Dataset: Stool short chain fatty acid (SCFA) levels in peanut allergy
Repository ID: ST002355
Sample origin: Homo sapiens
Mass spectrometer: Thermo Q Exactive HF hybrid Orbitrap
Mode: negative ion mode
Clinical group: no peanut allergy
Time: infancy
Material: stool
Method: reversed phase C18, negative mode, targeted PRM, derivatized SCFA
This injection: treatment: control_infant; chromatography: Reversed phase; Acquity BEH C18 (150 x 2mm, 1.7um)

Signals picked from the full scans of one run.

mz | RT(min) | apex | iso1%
181.9312 | 9.04 | 5.1e3 | -
267.8870 | 9.05 | 5.2e3 | -
235.9947 | 9.05 | 5.1e3 | -
478.1294 | 9.05 | 1.1e4 | -
180.0295 | 9.05 | 7.5e3 | -
286.9699 | 9.05 | 5.9e3 | -
314.9241 | 9.05 | 5.3e3 | -
409.1305 | 9.06 | 1.3e4 | -
268.0763 | 9.06 | 9.2e3 | -
320.8712 | 9.06 | 4.9e3 | -
162.9116 | 9.07 | 6.7e3 | -
199.9392 | 9.07 | 5.8e3 | -
169.8328 | 9.07 | 1.4e4 | -
306.9377 | 9.08 | 5.0e3 | -
433.8368 | 9.08 | 4.8e3 | -
235.9893 | 9.08 | 8.3e3 | -
277.8768 | 9.08 | 1.2e4 | -
487.2375 | 9.09 | 9.8e3 | -
171.8311 | 9.09 | 7.0e3 | -
311.0961 | 9.09 | 2.2e4 | -
468.8969 | 9.09 | 4.9e3 | -
292.8705 | 9.09 | 4.8e3 | -
345.8644 | 9.10 | 5.3e3 | -
259.9094 | 9.11 | 5.3e3 | -
167.8359 | 9.11 | 1.9e4 | -
356.1622 | 9.11 | 5.6e3 | -
328.1307 | 9.11 | 5.6e3 | -
274.8857 | 9.11 | 5.2e3 | -
401.1218 | 9.12 | 9.6e3 | -
392.8699 | 9.12 | 6.1e3 | -
153.9323 | 9.12 | 5.2e3 | -
358.8611 | 9.12 | 5.1e3 | -
237.9243 | 9.12 | 4.9e3 | -
330.8993 | 9.13 | 1.4e4 | -
196.9213 | 9.13 | 8.6e3 | -
369.1379 | 9.13 | 5.7e3 | -
387.8759 | 9.13 | 4.9e3 | -
151.0391 | 9.13 | 1.5e4 | -
358.1778 | 9.13 | 1.4e4 | -
359.1707 | 9.13 | 6.6e3 | -
411.8939 | 9.13 | 6.4e3 | -
439.1412 | 9.13 | 5.2e3 | -
261.8510 | 9.14 | 2.0e4 | -
425.1619 | 9.14 | 1.1e4 | -
342.0513 | 9.14 | 8.5e3 | -
365.8893 | 9.14 | 6.2e3 | -
321.9427 | 9.14 | 5.1e3 | -
184.0074 | 9.14 | 5.0e3 | -
417.1169 | 9.14 | 1.2e4 | -
344.9791 | 9.14 | 8.8e3 | -
463.1225 | 9.14 | 6.5e3 | -
366.1439 | 9.14 | 6.4e3 | -
442.1485 | 9.14 | 6.3e3 | -
329.8386 | 9.15 | 8.9e3 | -
170.8324 | 9.15 | 6.8e3 | -
246.1576 | 9.15 | 6.5e3 | -
453.0937 | 9.15 | 6.3e3 | -
344.0491 | 9.15 | 6.2e3 | -
368.1101 | 9.15 | 6.1e3 | -
286.9122 | 9.15 | 6.0e3 | -
283.1341 | 9.15 | 8.8e3 | -
243.1478 | 9.15 | 7.2e3 | -
345.9018 | 9.15 | 5.1e3 | -
294.8852 | 9.16 | 6.0e3 | -
447.1273 | 9.16 | 1.6e4 | -
174.0013 | 9.16 | 6.6e3 | -
268.8685 | 9.16 | 5.7e3 | -
255.1237 | 9.17 | 5.3e3 | -
458.8619 | 9.17 | 4.9e3 | -
222.0517 | 9.17 | 1.5e4 | -
230.8997 | 9.17 | 1.1e4 | -
181.9369 | 9.17 | 5.1e3 | -
380.1597 | 9.17 | 4.9e3 | -
235.9950 | 9.18 | 6.1e3 | -
320.9037 | 9.18 | 8.4e3 | -
315.1442 | 9.18 | 6.5e3 | -
267.8480 | 9.19 | 1.1e4 | -
376.9039 | 9.19 | 9.2e3 | -
179.9804 | 9.20 | 5.0e3 | -
285.1166 | 9.20 | 1.2e4 | -
379.1199 | 9.20 | 1.1e4 | -
447.1439 | 9.20 | 5.7e3 | -
180.9305 | 9.20 | 5.3e3 | -
334.9926 | 9.21 | 1.5e4 | -
369.8611 | 9.21 | 5.5e3 | -
174.9155 | 9.21 | 5.0e3 | -
237.1009 | 9.21 | 1.6e4 | -
176.8833 | 9.21 | 9.9e3 | -
282.1096 | 9.21 | 8.3e3 | -
181.0156 | 9.21 | 7.7e3 | -
305.9178 | 9.21 | 7.4e3 | -
332.9948 | 9.22 | 2.4e4 | -
304.0915 | 9.22 | 7.4e3 | -
355.1222 | 9.23 | 2.2e4 | -
341.1605 | 9.23 | 1.1e4 | -
291.8838 | 9.23 | 1.1e4 | -
242.8749 | 9.23 | 9.2e3 | -
288.9005 | 9.23 | 6.9e3 | -
263.8894 | 9.23 | 6.3e3 | -
310.8622 | 9.23 | 6.0e3 | -
